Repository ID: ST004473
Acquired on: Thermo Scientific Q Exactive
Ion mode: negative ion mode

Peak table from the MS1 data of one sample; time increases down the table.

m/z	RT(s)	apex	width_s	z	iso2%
74.025	969	3.2e5	2	-	-
122.033	969	2.0e5	5	-	-
97.000	970	9.3e5	3	-	-
96.938	970	6.4e5	2	-	-
134.895	970	4.4e5	17	-	-
96.939	971	9.6e5	6	-	-
115.040	971	8.1e5	185	-	-
74.025	971	3.4e5	4	-	-
222.135	973	3.3e5	26	-	-
75.009	973	9.6e5	318	-	-
96.933	973	3.2e5	11	-	-
96.939	975	6.6e5	2	-	-
97.000	975	8.3e5	2	-	-
96.999	976	7.7e5	1	-	-
97.006	976	3.0e5	2	-	-
96.939	976	8.5e5	2	-	-
133.014	977	4.1e5	7	-	-
76.970	977	2.3e5	17	-	-
105.038	977	5.0e5	12	-	-
97.000	978	8.4e5	3	-	-
96.933	978	3.0e5	5	-	-
134.895	979	3.5e5	7	-	-
96.940	980	7.7e5	2	-	-
147.030	980	3.0e5	30	-	-
97.007	980	2.6e5	3	-	-
74.025	981	3.1e5	1	-	-
96.939	981	7.8e5	3	-	-
106.041	982	4.0e5	1	-	-
97.006	982	2.7e5	3	-	-
74.025	983	2.7e5	3	-	-
96.933	983	2.4e5	2	-	-
97.001	984	6.3e5	2	-	-
96.933	984	2.7e5	3	-	-
133.014	984	3.5e5	11	-	-
74.025	985	2.8e5	2	-	-
87.009	986	6.3e5	138	-	-
97.000	986	7.5e5	3	-	-
74.025	986	3.0e5	1	-	-
134.895	986	3.0e5	23	-	-
96.939	987	7.2e5	2	-	-
105.038	988	4.9e5	23	-	-
96.939	989	7.1e5	3	-	-
74.025	989	3.1e5	7	-	-
96.933	989	2.5e5	3	-	-
97.007	991	2.2e5	2	-	-
96.939	992	6.8e5	2	-	-
97.006	992	2.3e5	3	-	-
133.014	994	2.9e5	2	-	-
97.006	994	2.3e5	11	-	-
254.914	995	9.5e5	154	-	-
96.939	995	6.5e5	2	-	-
97.000	995	6.3e5	10	-	-
314.881	995	3.2e5	36	-	-
74.025	995	3.1e5	5	1	-
97.006	995	1.9e5	2	-	-
96.939	996	6.5e5	2	-	-
76.970	996	2.8e5	17	-	-
252.924	998	2.6e5	24	-	-
96.933	999	2.3e5	8	-	-
129.056	999	5.5e5	138	-	-
96.939	1000	6.0e5	5	-	-
97.007	1000	2.0e5	2	-	-
106.041	1000	4.9e5	8	1	-
83.025	1000	2.7e5	26	-	-
97.000	1000	6.1e5	5	-	-
76.970	1001	3.0e5	9	-	-
74.025	1001	2.7e5	2	-	-
274.873	1001	4.5e5	34	-	-
96.933	1002	2.0e5	13	-	-
74.025	1003	2.9e5	4	-	-
272.884	1003	3.4e5	14	-	-
195.906	1003	2.9e5	18	-	-
96.933	1003	2.1e5	1	-	-
133.014	1004	3.1e5	5	-	-
96.939	1004	5.7e5	4	-	-
95.980	1004	3.8e5	37	-	-
156.001	1005	7.2e5	200	-	-
133.014	1005	3.1e5	4	-	-
100.986	1005	2.1e5	3	-	-
120.035	1005	4.1e5	197	-	-
157.006	1005	2.1e5	56	-	-
235.954	1005	3.0e5	3	-	-
96.977	1005	2.2e5	8	-	-
74.025	1006	2.8e5	7	-	-
100.986	1006	4.1e5	1	-	-
122.033	1007	2.1e5	10	-	-
116.973	1007	3.9e5	3	-	-
114.936	1008	8.4e5	8	-	-
140.952	1008	5.2e5	2	-	-
141.068	1008	2.6e5	1	-	-
96.940	1008	4.6e5	3	-	-
120.035	1008	4.7e5	15	-	-
100.986	1009	7.1e5	3	-	-
105.038	1009	4.4e5	3	-	-
116.935	1009	4.1e5	2	-	-
100.010	1009	2.8e5	3	-	-
158.970	1009	2.0e5	11	-	-
87.009	1009	5.5e5	18	-	-
96.938	1009	3.3e5	2	-	-
134.973	1009	1.9e5	9	-	-
141.083	1010	8.2e5	3	-	-
100.986	1010	7.8e5	8	-	-
276.950	1010	4.2e5	8	-	-
188.939	1010	2.9e5	7	-	-
220.945	1010	4.5e5	7	-	-
73.029	1010	3.8e5	2	-	-
286.917	1010	1.9e5	6	-	-
116.072	1011	9.4e5	14	-	-
228.932	1011	2.7e5	6	-	-
126.905	1011	1.6e6	9	-	-
240.947	1011	3.4e5	10	-	-
75.009	1011	7.9e5	5	-	-
298.932	1011	7.5e5	11	-	-
162.960	1011	6.5e5	7	-	-
96.939	1011	3.5e5	3	-	-
158.939	1012	3.3e5	3	-	-
95.980	1012	3.1e5	8	-	-
117.929	1012	1.9e5	4	-	-
262.955	1012	9.4e5	12	-	-
270.943	1012	8.0e5	7	1	-
302.948	1012	3.1e5	6	-	-
76.970	1012	2.3e5	4	-	-
116.973	1013	1.3e6	3	-	-
172.958	1013	1.2e6	6	-	-
310.935	1013	3.3e5	6	-	-
402.917	1013	2.1e5	8	-	-
106.041	1013	8.0e5	2	-	-
200.955	1013	7.8e5	18	-	-
144.976	1013	5.4e5	13	-	-
156.998	1013	4.8e5	21	-	-
196.984	1013	4.4e5	17	-	-
154.947	1013	2.8e5	6	-	-
96.999	1013	2.1e5	4	-	-
388.922	1013	1.9e5	6	-	-
101.981	1013	8.2e5	3	-	-
74.025	1013	2.6e5	8	-	-
82.003	1013	2.4e5	4	-	-
180.931	1014	2.2e5	6	-	-
145.971	1014	2.1e5	5	-	-
344.959	1014	7.8e5	17	-	-
232.979	1014	3.3e5	6	-	-
141.144	1014	2.3e5	1	-	-
299.006	1014	2.2e5	8	-	-
352.946	1014	8.4e5	8	-	-
434.949	1014	7.4e5	10	1	-
258.987	1014	6.0e5	11	-	-
380.935	1014	5.1e5	16	-	-
304.940	1014	4.4e5	10	-	-
384.951	1014	3.1e5	6	-	-
235.954	1014	2.3e5	3	-	-
466.954	1014	2.1e5	9	-	-
134.048	1014	2.0e5	7	-	-
196.994	1014	4.5e5	8	-	-
358.953	1014	2.0e5	8	-	-
116.973	1015	1.5e6	2	-	-
73.029	1015	3.9e5	5	-	-
248.986	1015	2.0e5	13	-	-
100.010	1016	4.9e5	18	-	-
131.083	1016	2.7e5	2	-	-
470.925	1016	2.0e5	4	-	-
138.988	1016	1.9e5	2	-	-
75.009	1016	7.5e5	13	-	-
242.965	1016	2.0e5	10	-	-
224.999	1017	9.1e5	37	-	-
494.970	1017	5.2e5	14	-	-
138.988	1017	2.4e5	8	-	-
262.878	1017	2.0e5	5	-	-
387.273	1017	1.9e5	3	-	-
516.952	1017	7.6e5	11	-	-
223.130	1017	6.1e5	5	-	-
82.003	1017	3.7e5	4	-	-
305.198	1017	3.6e5	4	-	-
101.011	1017	2.2e5	4	-	-
141.965	1017	3.8e5	4	-	-
386.780	1017	2.7e5	2	-	-
262.874	1017	2.2e5	5	-	-
304.849	1018	5.3e5	4	-	-
106.041	1018	4.3e5	2	-	-
136.991	1018	2.7e5	56	-	-
720.950	1018	2.5e5	3	-	-
386.943	1018	6.0e5	15	-	-
261.979	1018	3.1e5	13	-	-
412.967	1018	2.6e5	10	-	-
522.957	1018	2.1e5	2	-	-
475.950	1018	1.9e5	3	-	-
182.013	1018	1.2e6	56	-	-
166.984	1018	6.5e5	10	-	-
227.005	1018	3.5e5	7	-	-
638.948	1018	2.7e5	7	-	-
630.960	1019	1.9e5	4	-	-
598.955	1019	8.6e5	16	-	-
468.946	1019	5.8e5	18	-	-
422.969	1019	2.5e5	4	-	-
450.980	1019	1.6e6	20	-	-
222.911	1019	1.2e6	2	1	-
463.969	1019	4.1e5	11	-	-
521.969	1019	3.0e5	3	-	-
121.014	1019	2.8e5	6	-	-
137.028	1019	2.2e5	6	-	-
622.917	1019	2.0e5	3	-	-
483.966	1019	2.0e5	2	-	-
197.049	1020	8.4e5	8	-	-
247.985	1020	5.0e5	14	-	-
120.017	1020	4.5e5	7	-	-
469.354	1020	1.8e5	2	-	-
592.975	1020	1.8e5	1	-	-
223.128	1020	1.5e6	2	1	-
222.917	1020	1.3e6	1	-	-
304.858	1020	8.0e5	1	-	-
387.273	1020	4.5e5	3	-	-
120.020	1020	3.1e5	7	-	-
681.960	1020	2.6e5	2	-	-
623.982	1020	2.6e5	2	-	-
263.150	1020	2.4e5	7	-	-
696.932	1020	2.3e5	1	-	-
171.028	1020	2.2e5	13	-	-
533.950	1020	1.9e5	2	-	-
131.083	1020	8.3e5	19	-	-
122.022	1020	8.2e5	15	-	-
222.890	1021	4.7e5	6	-	-
183.014	1021	3.3e5	10	-	-
304.816	1021	3.1e5	5	-	-
78.959	1021	1.4e6	3	-	-
225.995	1021	4.4e5	8	-	-
179.976	1021	2.6e5	16	-	-
444.986	1021	2.1e5	3	-	-
299.006	1021	2.0e5	2	-	-
616.987	1021	1.9e5	2	-	-
106.041	1022	5.9e5	4	-	-
304.852	1022	1.2e6	2	1	-
386.783	1022	6.1e5	2	-	-
262.876	1022	2.5e5	3	-	-
330.989	1022	2.3e5	2	-	-
468.704	1022	2.3e5	2	-	-
510.975	1022	1.9e5	3	-	-
307.998	1022	4.6e5	7	-	-
73.029	1022	4.1e5	8	-	-
390.001	1022	4.0e5	7	-	-
265.075	1022	3.6e5	8	-	-
115.076	1022	2.9e5	8	-	-
669.968	1022	2.3e5	6	-	-
706.487	1022	2.2e5	1	-	-
411.992	1022	1.0e6	35	-	-
118.970	1022	8.4e5	38	-	-
180.038	1022	5.9e5	10	-	-
576.973	1022	5.4e5	17	-	-
802.953	1022	3.9e5	2	-	-
451.987	1022	3.2e5	5	-	-
221.031	1022	2.5e5	6	-	-
532.983	1023	1.4e6	24	-	-
658.976	1023	1.0e6	24	-	-
223.149	1023	6.9e5	7	-	-
524.967	1023	3.1e5	6	-	-
469.355	1023	2.9e5	4	-	-
480.968	1023	2.9e5	2	-	-
505.473	1023	2.3e5	3	-	-
387.322	1023	2.2e5	4	-	-
136.991	1023	2.0e5	3	-	-
78.959	1023	1.2e6	6	-	-
550.950	1023	6.0e5	27	-	-
181.087	1023	3.3e5	4	-	-
263.149	1023	2.5e5	4	-	-
845.467	1023	2.0e5	2	-	-
305.195	1023	1.4e6	3	1	-
387.272	1023	7.5e5	3	-	-
639.956	1023	4.0e5	3	-	-
283.962	1023	3.6e5	2	-	-
201.020	1023	3.1e5	4	-	-
604.960	1023	2.3e5	2	-	-
139.729	1023	2.1e5	2	-	-
763.961	1024	2.6e5	3	-	-
156.005	1024	2.5e5	2	-	-
615.955	1024	1.9e5	5	-	-
626.945	1024	2.3e5	2	-	-
345.220	1024	2.1e5	4	-	-
471.985	1024	4.8e5	2	-	-
412.992	1024	2.6e5	5	-	-
248.997	1024	2.0e5	3	-	-
203.033	1024	1.9e5	10	-	-
676.965	1025	4.3e5	4	-	-
554.991	1025	3.4e5	3	-	-
276.950	1025	2.3e5	2	-	-
884.956	1025	2.1e5	3	-	-
633.980	1025	2.6e5	1	-	-
729.976	1025	2.3e5	2	-	-
362.982	1025	4.2e5	10	-	-
803.963	1025	3.9e5	3	-	-
521.970	1025	3.8e5	2	-	-
942.941	1025	2.5e5	2	-	-
459.095	1025	1.9e5	4	-	-
762.962	1025	1.1e6	30	-	-
222.891	1025	7.1e5	4	-	-
304.816	1025	5.6e5	4	-	-
721.959	1025	4.5e5	11	-	-
180.932	1025	3.0e5	7	-	-
636.464	1025	2.8e5	2	-	-
295.089	1025	2.7e5	2	-	-
128.005	1025	2.7e5	6	-	-
156.005	1025	2.4e5	5	-	-
342.979	1026	1.6e6	64	1	-
614.986	1026	1.4e6	31	-	-
647.972	1026	3.4e5	8	-	-
778.936	1026	2.6e5	2	-	-
529.970	1026	2.5e5	3	-	-
729.947	1026	2.5e5	4	-	-
852.952	1026	2.4e5	4	-	-
636.995	1026	2.4e5	2	-	-
548.957	1026	2.2e5	4	-	-
534.995	1026	1.9e5	5	-	-
223.148	1026	7.3e5	4	-	-
305.229	1026	6.3e5	5	-	-
513.488	1026	3.4e5	1	-	-
494.996	1026	2.9e5	5	-	-
763.464	1026	2.5e5	2	-	-
537.017	1026	2.3e5	4	-	-
331.000	1026	2.3e5	5	-	-
740.978	1026	5.9e5	25	-	-
82.003	1026	5.7e5	15	-	-
727.520	1026	4.0e5	4	-	-
493.492	1026	3.9e5	3	-	-
687.020	1026	2.7e5	2	-	-
792.979	1026	2.0e5	5	-	-
387.323	1027	3.1e5	3	-	-
710.972	1027	2.9e5	4	-	-
659.978	1027	2.3e5	4	-	-
778.992	1027	8.5e5	35	-	-
504.971	1027	7.1e5	16	-	-
106.041	1027	6.5e5	3	-	-
521.971	1027	4.5e5	2	-	-
565.969	1027	3.3e5	2	-	-
774.976	1027	2.9e5	5	-	-
606.943	1027	2.2e5	3	-	-
627.976	1027	1.3e6	33	-	-
140.888	1027	9.4e5	12	-	-
587.475	1027	4.8e5	9	-	-
541.980	1027	4.6e5	2	-	-
850.025	1027	4.0e5	5	-	-
386.737	1027	3.4e5	2	-	-
377.092	1027	2.6e5	4	-	-
340.990	1027	2.1e5	6	-	-
512.959	1027	2.0e5	2	-	-
222.892	1028	7.6e5	4	-	-
304.819	1028	6.3e5	4	-	-
904.984	1028	4.2e5	3	-	-
595.491	1028	3.1e5	2	-	-
424.982	1028	2.9e5	2	-	-
140.966	1028	9.7e5	3	-	-
840.971	1028	3.4e5	5	-	-
838.043	1028	2.7e5	3	-	-
615.955	1028	2.3e5	3	-	-
141.145	1028	9.4e5	3	-	-
554.490	1028	4.5e5	5	-	-
885.964	1028	3.9e5	4	-	-
524.967	1028	3.5e5	2	-	-
386.731	1028	3.2e5	2	-	-
681.961	1028	2.7e5	3	-	-
331.000	1028	2.6e5	4	-	-
860.939	1028	2.6e5	5	-	-
962.048	1028	2.2e5	4	-	-
792.483	1029	5.4e5	4	-	-
429.024	1029	4.1e5	4	-	-
967.968	1029	3.5e5	4	-	-
451.988	1029	2.8e5	2	-	-
226.028	1029	2.6e5	2	-	-
529.986	1029	2.3e5	5	-	-
116.929	1029	2.2e5	5	-	-
545.972	1029	1.0e6	12	-	-
365.964	1029	3.6e5	16	-	-
98.975	1029	2.9e5	9	-	-
140.889	1029	9.7e5	7	-	-
265.017	1029	6.1e5	14	-	-
677.465	1029	3.6e5	2	-	-
387.316	1029	3.6e5	2	-	-
480.968	1029	3.5e5	2	-	-
506.985	1029	2.3e5	5	-	-
307.003	1029	2.2e5	8	-	-
89.024	1029	1.1e6	6	-	-
594.990	1029	8.4e5	10	1	-
305.226	1029	6.9e5	2	-	-
628.478	1029	5.2e5	3	-	-
606.971	1029	3.6e5	3	-	-
534.981	1029	3.3e5	2	-	-
850.525	1029	2.9e5	5	-	-
563.515	1029	2.4e5	3	-	-
680.958	1030	1.3e6	23	-	-
213.086	1030	7.3e5	17	-	-
594.962	1030	5.1e5	3	2	-
820.964	1030	2.1e5	3	-	-
141.146	1030	8.7e5	2	-	-
822.980	1030	6.1e5	12	-	-
99.037	1030	2.5e5	10	-	-
696.990	1030	1.2e6	37	-	-
493.995	1030	1.1e6	40	1	-
553.989	1030	1.0e6	10	-	-
222.893	1030	7.7e5	2	-	-
776.008	1030	3.7e5	1	-	-
240.992	1030	3.3e5	2	-	-
788.490	1030	3.3e5	2	-	-
553.959	1030	2.8e5	2	-	-
203.033	1030	2.2e5	5	-	-
